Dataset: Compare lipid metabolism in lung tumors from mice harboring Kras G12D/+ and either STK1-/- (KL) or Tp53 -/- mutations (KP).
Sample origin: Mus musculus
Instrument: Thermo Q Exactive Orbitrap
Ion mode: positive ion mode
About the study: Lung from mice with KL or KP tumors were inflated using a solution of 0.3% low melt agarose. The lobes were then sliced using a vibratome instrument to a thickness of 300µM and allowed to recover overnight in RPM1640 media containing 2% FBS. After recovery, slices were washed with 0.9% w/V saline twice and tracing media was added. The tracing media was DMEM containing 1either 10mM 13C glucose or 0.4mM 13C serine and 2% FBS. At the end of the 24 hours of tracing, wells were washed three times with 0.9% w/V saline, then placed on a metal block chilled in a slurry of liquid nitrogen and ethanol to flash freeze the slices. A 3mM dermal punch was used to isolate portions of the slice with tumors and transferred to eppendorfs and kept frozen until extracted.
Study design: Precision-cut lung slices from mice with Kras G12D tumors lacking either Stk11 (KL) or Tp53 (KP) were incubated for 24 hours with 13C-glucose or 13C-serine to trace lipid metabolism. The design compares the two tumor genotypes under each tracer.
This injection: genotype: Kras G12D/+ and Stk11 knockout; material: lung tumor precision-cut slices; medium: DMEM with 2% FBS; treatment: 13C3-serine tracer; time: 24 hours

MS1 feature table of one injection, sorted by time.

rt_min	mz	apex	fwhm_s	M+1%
11.54	796.549	2.2e6	4	44
11.54	1533.137	1.9e6	3	74
11.54	751.548	1.3e6	4	-
11.54	1584.100	1.1e6	6	118
11.54	764.558	7.3e5	5	-
11.55	808.569	6.8e6	4	46
11.55	1560.100	6.3e6	4	76
11.55	661.527	4.7e6	4	41
11.55	1498.084	2.8e6	4	69
11.55	682.562	2.6e6	6	-
11.55	768.574	2.4e6	3	40
11.55	874.588	1.4e6	5	-
11.55	1397.077	1.1e6	2	-
11.56	1424.069	4.5e6	6	95
11.56	865.579	2.2e6	7	-
11.56	882.606	2.1e6	5	50
11.56	1420.036	1.1e6	5	-
11.56	700.574	7.2e6	6	60
11.56	683.565	2.2e6	5	-
11.56	762.543	9.3e5	3	-
11.56	1429.097	7.5e5	4	-
11.57	1421.040	1.5e6	8	-
11.57	1571.110	1.5e6	7	-
11.57	794.560	1.1e6	4	-
11.57	520.508	8.0e5	9	-
11.58	744.494	1.6e6	7	-
11.58	866.583	1.4e6	8	-
11.58	711.552	1.3e6	5	-
11.59	702.003	6.5e5	5	-
11.60	1070.294	1.8e6	4	-
11.60	711.118	1.3e6	7	-
11.60	833.578	1.1e6	5	-
11.60	1421.079	1.0e6	4	-
11.60	1572.112	8.7e5	6	-
11.61	1434.053	2.9e6	6	109
11.61	725.510	1.6e6	5	-
11.61	812.523	1.5e6	5	50
11.61	705.526	1.3e6	4	-
11.61	772.548	1.3e6	8	-
11.61	1520.087	1.2e6	5	-
11.61	745.498	1.1e6	4	-
11.61	971.789	8.5e5	6	-
11.62	1474.083	2.7e6	4	106
11.62	715.546	2.5e6	6	-
11.62	1494.054	1.5e6	5	-
11.62	706.768	1.0e6	7	-
11.63	1450.084	4.9e6	5	130
11.63	655.566	3.6e6	4	-
11.63	1470.091	1.2e6	3	-
11.63	523.472	1.0e6	6	-
11.63	839.563	9.4e5	6	-
11.63	1483.095	5.7e6	3	76
11.63	1444.037	4.7e6	5	100
11.63	1370.023	2.3e6	3	62
11.63	670.481	2.1e6	6	68
11.63	1471.094	1.7e6	3	-
11.63	915.595	1.6e6	5	-
11.63	737.588	1.0e6	4	-
11.63	1453.096	1.0e6	3	-
11.63	763.510	9.8e5	6	-
11.64	714.541	4.6e6	7	-
11.64	720.495	4.0e6	4	46
11.64	766.594	2.3e6	5	48
11.64	1420.036	1.5e6	2	-
11.64	907.794	1.3e6	3	-
11.64	578.523	1.2e6	3	-
11.65	814.560	3.5e6	6	46
11.65	880.585	2.1e6	5	62
11.65	932.622	1.9e6	5	76
11.65	656.568	1.9e6	5	-
11.65	678.506	9.7e5	3	-
11.65	1445.181	9.0e5	3	-
11.66	788.522	5.1e6	4	64
11.66	704.523	2.6e6	5	-
11.66	817.569	2.1e6	6	78
11.66	1563.119	2.0e6	3	-
11.66	736.584	2.0e6	5	-
11.66	657.235	1.6e6	3	-
11.66	925.806	1.4e6	3	-
11.66	970.786	1.2e6	3	-
11.66	672.495	1.0e6	4	-
11.66	1403.029	9.0e5	2	-
11.67	696.496	6.5e6	3	45
11.67	764.522	5.9e6	6	57
11.67	1470.052	2.2e6	4	77
11.67	678.544	1.9e6	4	46
11.67	723.517	1.7e6	2	-
11.67	906.791	1.4e6	4	-
11.67	947.789	1.3e6	3	-
11.67	1500.099	1.3e6	3	92
11.67	1545.091	9.5e5	8	-
11.68	543.548	5.9e6	4	31
11.68	716.558	5.1e6	4	-
11.68	1509.111	3.4e6	2	60
11.68	1477.104	2.2e6	3	-
11.68	762.507	2.0e6	6	-
11.68	1446.090	1.6e6	3	101
11.69	518.493	3.6e6	5	48
11.69	740.523	3.4e6	5	48
11.69	793.570	2.9e6	10	-
11.69	536.504	2.3e6	6	41
11.69	1523.109	2.2e6	6	-
11.69	1435.121	5.2e6	4	81
11.69	1472.106	2.3e6	6	91
11.69	1428.044	1.1e6	4	115
11.70	1476.099	3.3e6	5	-
11.71	732.309	7.8e5	5	-
11.72	1522.106	2.5e6	7	-
11.72	1441.150	1.9e6	5	-
11.72	1472.066	1.7e6	5	84
11.73	737.390	1.1e6	7	-
11.73	1525.113	8.4e5	2	-
11.74	770.509	1.7e6	9	-
11.75	1109.818	1.9e6	3	-
11.75	698.512	1.7e6	7	-
11.76	1524.110	1.8e6	4	-
11.76	703.591	1.6e6	2	-
11.76	732.802	9.3e5	3	-
11.76	790.575	1.3e6	6	-
11.77	794.570	3.8e6	9	46
11.77	717.563	2.4e6	4	-
11.77	702.587	1.7e6	4	-
11.77	728.522	1.5e6	4	-
11.77	1455.110	1.4e6	3	-
11.77	704.594	1.3e6	4	-
11.77	727.764	9.5e5	7	-
11.78	822.745	4.0e6	4	34
11.78	906.790	3.3e6	5	61
11.78	900.801	2.5e6	4	72
11.78	840.574	2.5e6	6	-
11.78	704.560	1.8e6	3	-
11.78	856.585	1.8e6	6	-
11.78	550.491	1.3e6	4	-
11.78	575.503	8.3e5	4	-
11.79	717.591	5.0e6	4	50
11.79	896.770	4.2e6	4	73
11.79	770.570	4.0e6	5	35
11.79	946.779	3.7e6	5	38
11.79	921.773	2.2e6	5	-
11.79	920.770	2.2e6	6	-
11.79	970.786	1.7e6	8	-
11.79	950.818	1.5e6	3	-
11.79	704.523	1.4e6	6	-
11.79	678.507	7.6e5	4	-
11.80	822.600	2.5e6	4	-
11.80	549.488	1.9e6	5	-
11.80	846.754	1.9e6	5	77
11.81	1496.068	4.9e6	5	89
11.81	1511.153	2.9e6	4	51
11.81	768.553	2.0e6	5	-
11.81	1562.115	1.6e6	6	108
11.81	841.577	1.6e6	8	-
11.83	747.601	1.3e6	3	-
11.84	1489.103	7.2e6	6	-
11.84	1570.083	4.8e6	4	136
11.84	805.554	3.1e6	10	-
11.85	623.503	1.6e6	6	-
11.85	1484.069	1.6e6	3	74
11.86	768.535	1.5e6	5	-
11.87	804.552	5.8e6	9	-
11.87	1472.108	4.6e6	5	-
11.87	1550.096	1.4e6	3	-
11.88	762.580	7.4e6	7	-
11.89	1448.107	7.2e6	6	84
11.89	767.532	3.6e6	7	-
11.89	1504.076	1.6e6	5	89
11.90	1473.110	5.2e6	4	-
11.90	1480.074	3.0e6	5	105
11.90	763.665	7.9e5	5	-
11.91	1504.037	1.8e6	6	-
11.91	763.585	1.4e6	6	-
11.91	1530.088	1.0e6	5	-
11.91	816.592	7.6e5	4	-
11.92	1472.067	2.3e6	6	-
11.92	1506.049	1.4e6	8	-
11.93	842.626	4.4e6	5	43
11.93	576.507	3.0e6	5	-
11.93	772.528	1.8e6	6	-
11.93	1507.091	1.7e6	5	-
11.93	1432.075	1.5e6	9	-
11.94	1480.035	4.3e6	4	92
11.94	599.503	3.8e6	6	50
11.94	714.541	1.4e6	2	-
11.94	763.507	8.5e5	7	-
11.95	1456.037	5.4e6	4	101
11.95	1477.093	3.9e6	4	-
11.95	1432.036	2.3e6	5	137
11.95	1573.103	1.5e6	5	-
11.95	882.601	1.2e6	6	-
11.96	1475.127	6.5e6	8	-
11.96	575.503	4.7e6	6	-
11.96	648.496	4.5e6	4	33
11.96	1424.105	2.9e6	8	79
11.96	1448.066	2.4e6	4	99
11.96	710.513	2.2e6	4	-
11.96	1473.072	2.2e6	7	-
11.96	738.506	1.8e6	9	-
11.96	577.519	9.9e5	8	-
11.96	839.555	9.7e5	7	-
11.96	1508.103	6.9e5	4	-
11.97	791.562	2.9e6	6	-
11.97	754.574	2.7e6	6	59
11.97	698.511	1.8e6	8	-
11.97	894.754	1.5e6	9	-
11.97	800.579	1.4e6	6	-
11.97	762.504	1.3e6	6	-
11.97	1384.110	1.2e6	3	95
11.97	1640.163	8.0e5	4	130
11.97	575.470	7.2e5	4	-
11.97	1548.098	6.0e6	6	79
11.97	1529.134	5.5e6	6	-
11.97	1572.099	2.1e6	6	-
11.97	1486.084	1.8e6	6	65
11.97	743.578	1.8e6	8	-
11.97	730.574	1.1e6	7	-
11.98	1474.123	7.1e6	8	-
11.98	1525.098	5.4e6	12	-
11.98	830.567	3.7e6	6	57
11.98	907.794	3.1e6	7	-
11.98	1438.122	2.3e6	3	51
11.98	1509.163	1.9e6	4	90
11.98	1462.083	1.4e6	7	126
11.98	1507.054	1.4e6	5	-
11.98	1531.055	1.1e6	2	-
11.98	739.509	1.0e6	6	-
11.98	814.558	9.5e5	6	69
11.98	1546.157	9.5e5	6	-
11.98	872.638	6.4e5	4	-
11.99	1554.147	5.6e6	5	88
11.99	792.590	4.7e6	6	-
11.99	718.564	4.3e6	2	-
11.99	1498.128	3.1e6	5	-
11.99	754.536	2.3e6	8	56
11.99	1512.099	2.1e6	5	85
11.99	1533.159	1.5e6	6	62
11.99	750.595	1.5e6	5	-
11.99	549.487	1.1e6	6	-
11.99	1560.182	1.1e6	3	-
11.99	1453.101	1.1e6	3	73
11.99	902.808	1.0e6	5	-
11.99	1398.088	1.0e6	4	-
11.99	712.527	9.6e5	6	-
11.99	708.600	8.8e5	6	-
11.99	1439.086	8.5e5	4	-
12.00	821.742	6.7e6	8	-
12.00	1530.144	5.6e6	7	104
12.00	1528.130	5.2e6	6	-
12.00	1574.110	2.7e6	5	79
12.00	788.597	1.7e6	7	-
12.00	522.597	1.6e6	7	49
12.00	650.512	1.4e6	6	-
12.00	731.542	1.3e6	4	-
12.00	1536.183	7.3e5	4	-
12.01	1550.108	3.7e6	6	73
12.01	704.523	3.4e6	5	53
12.01	970.786	3.3e6	6	78
12.01	950.817	1.5e6	8	73
12.01	974.817	1.2e6	7	75
12.01	924.802	8.6e5	5	-
12.01	816.494	7.9e5	4	66
12.02	896.770	3.6e6	8	77
12.02	749.578	3.3e6	6	-
12.02	1499.130	2.3e6	6	-
12.02	788.520	1.6e6	3	-
12.02	812.543	1.6e6	8	-
12.02	848.760	1.3e6	6	-
12.02	778.537	1.3e6	4	44
12.02	728.521	1.3e6	3	-
12.02	601.519	1.1e6	4	-
12.02	700.528	1.1e6	4	-
12.02	1484.059	1.0e6	4	-
12.02	627.535	9.8e5	6	-
12.02	868.642	9.2e5	3	-
12.02	841.577	9.2e5	7	-
12.02	778.574	8.9e5	3	-
12.02	1422.090	8.4e5	4	-
12.03	709.554	6.8e6	5	41
12.03	900.801	5.1e6	6	52
12.03	906.791	4.6e6	8	-
12.03	858.601	3.7e6	4	52
12.03	719.606	2.7e6	4	44
12.03	822.745	2.2e6	6	48
12.03	625.519	1.7e6	5	44
12.03	824.770	1.5e6	5	58
12.03	750.543	1.4e6	2	-
12.03	1508.061	1.1e6	8	-
12.03	908.771	1.1e6	4	-
12.03	863.789	1.1e6	3	-
12.03	889.021	9.6e5	4	92
12.03	1456.077	9.0e5	6	-
12.03	1434.085	8.9e5	4	-
12.03	843.585	8.8e5	6	-
12.03	875.710	8.0e5	3	-
12.03	1265.846	7.7e5	3	-
12.04	796.585	7.7e6	4	60
12.04	1476.135	6.2e6	6	68
12.04	994.786	2.9e6	5	81
12.04	1462.122	1.6e6	3	93
12.04	774.543	1.3e6	2	-
12.04	908.798	1.2e6	7	-
12.04	956.806	1.1e6	4	-
12.04	605.550	1.1e6	3	-
12.04	1434.126	1.1e6	4	-
12.04	949.725	1.1e6	3	71
12.04	738.540	9.9e5	5	-
12.04	812.616	6.9e5	2	-
12.04	846.754	5.5e6	6	52
12.04	1435.129	1.9e6	2	101
12.04	768.590	1.9e6	4	-
12.04	1459.094	1.8e6	4	-
12.04	704.559	1.4e6	4	-
12.04	697.592	1.3e6	5	-
12.04	657.235	1.2e6	3	-
12.04	1335.853	1.1e6	3	-
12.04	862.786	1.1e6	4	-
12.04	1580.154	8.3e5	5	-
12.04	1571.170	8.2e5	6	-
12.05	1574.154	3.6e6	2	-
12.05	1508.142	2.3e6	2	-
12.05	812.655	2.1e6	4	-
12.05	774.592	2.1e6	2	-
12.05	1548.140	2.0e6	2	107
12.05	717.629	2.0e6	4	-
12.05	1523.125	1.7e6	5	-
12.05	1576.160	1.5e6	4	-
12.05	1536.136	9.4e5	3	-
12.06	1450.083	1.8e6	5	72
12.06	1496.144	1.2e6	2	-
12.07	1476.096	4.6e6	3	90
12.07	1465.170	3.9e6	3	91
12.07	1440.100	3.7e6	4	91
12.07	1408.074	3.4e6	4	79
12.07	1426.119	2.4e6	3	77
12.09	794.595	8.9e5	8	-
12.12	1532.152	1.0e6	4	-
12.13	768.579	6.3e6	3	-
12.15	1507.150	2.3e6	5	-
12.15	739.425	1.2e6	8	-
12.16	1496.048	1.3e6	3	-
12.16	551.504	1.0e6	10	-
12.16	530.478	9.9e5	5	-
12.17	1426.086	3.3e6	4	105
12.17	704.558	4.7e6	5	39
12.17	794.626	2.2e6	6	-
12.17	772.524	1.8e6	4	-
12.17	1506.089	9.9e5	4	-
12.18	1472.049	5.0e6	4	90
12.18	816.589	3.1e6	5	42
12.18	755.541	1.7e6	4	-
12.19	707.578	4.5e6	6	30
12.19	746.509	2.4e6	5	55
12.19	754.538	1.7e6	5	-
12.20	1434.090	4.6e6	5	103
12.20	1424.048	2.9e6	3	70
12.20	583.509	2.4e6	7	49
12.20	1550.153	1.8e6	8	113
12.20	1498.061	1.6e6	5	129
12.20	1507.092	1.5e6	8	-
12.20	730.538	1.5e6	6	-
12.21	1478.153	7.4e6	6	95
12.21	757.622	7.0e6	5	31
12.21	1508.106	6.3e6	7	115
12.21	553.568	4.8e6	5	-
12.21	1537.177	3.1e6	3	-
12.21	821.742	1.9e6	15	-
12.21	765.525	1.7e6	6	-
12.22	571.579	3.1e6	5	44
12.22	1512.173	1.2e6	5	111
12.23	1552.168	7.5e6	6	76
12.23	1451.065	3.9e6	7	-
12.23	822.601	1.3e6	15	-
12.24	1534.121	2.3e6	6	-
12.24	1566.147	1.6e6	13	-
12.24	585.524	2.0e6	6	-
12.24	1442.058	1.6e6	7	-
12.25	1452.103	4.5e6	5	-
12.25	1499.163	1.6e6	6	-
12.25	554.572	1.1e6	8	-
12.26	1578.184	2.1e6	8	104
12.27	1513.137	3.2e6	8	-
12.27	1476.074	2.9e6	8	55
12.27	1535.124	2.0e6	6	-
12.27	815.665	1.6e6	7	-
12.27	1567.151	1.6e6	10	-
12.27	861.620	8.6e5	5	-
12.28	1453.107	4.3e6	5	53
12.28	1468.076	1.6e6	4	101
12.28	798.541	1.4e6	9	-
12.28	705.592	7.3e5	6	-
12.29	577.519	3.9e6	6	39
12.29	740.522	3.8e6	13	-
12.29	1443.063	1.7e6	5	139
12.29	564.535	7.3e5	7	-
12.30	717.527	1.3e6	21	-
12.30	717.563	1.1e6	3	-
12.30	994.787	1.0e6	4	-
12.30	882.791	9.0e5	8	-
12.30	713.551	7.9e5	5	-
12.31	1512.130	6.9e6	7	-
12.31	956.806	1.3e6	10	-
